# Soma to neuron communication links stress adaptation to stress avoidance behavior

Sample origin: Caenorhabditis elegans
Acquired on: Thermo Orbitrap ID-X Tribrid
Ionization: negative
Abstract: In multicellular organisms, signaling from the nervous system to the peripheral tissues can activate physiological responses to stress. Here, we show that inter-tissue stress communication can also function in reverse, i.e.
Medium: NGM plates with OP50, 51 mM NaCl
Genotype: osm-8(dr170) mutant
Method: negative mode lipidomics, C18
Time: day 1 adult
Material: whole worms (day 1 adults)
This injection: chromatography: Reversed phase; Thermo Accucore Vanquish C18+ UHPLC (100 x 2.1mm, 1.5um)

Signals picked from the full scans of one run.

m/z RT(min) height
589.2862 15.30 5.0e4
416.2002 15.30 4.8e4
253.1807 15.30 4.3e4
820.6065 15.33 1.0e5
309.1706 15.33 7.7e4
478.2737 15.33 6.7e4
517.2286 15.33 6.7e4
551.2706 15.33 6.7e4
507.2807 15.33 5.8e4
362.1897 15.33 5.5e4
443.3010 15.33 5.2e4
389.1449 15.33 4.8e4
389.2540 15.33 4.5e4
383.3161 15.33 4.5e4
345.1187 15.33 4.1e4
529.2289 15.33 3.8e4
812.5416 15.35 1.8e5
577.2863 15.35 4.7e4
551.3071 15.35 4.2e4
437.2027 15.35 4.0e4
928.6249 15.38 1.1e5
887.6815 15.38 1.1e5
713.5358 15.40 9.7e4
624.5570 15.40 9.2e4
772.5853 15.40 8.8e4
420.2316 15.40 5.1e4
561.3278 15.40 4.2e4
459.1867 15.40 4.0e4
784.5464 15.43 1.9e5
738.5436 15.43 5.1e4
967.6950 15.43 5.1e4
563.2705 15.43 4.8e4
451.2546 15.43 4.7e4
503.2128 15.43 4.2e4
454.1926 15.43 3.9e4
415.1605 15.43 3.7e4
289.0314 15.43 3.6e4
775.5852 15.45 1.1e5
789.5393 15.45 9.3e4
890.5492 15.45 9.0e4
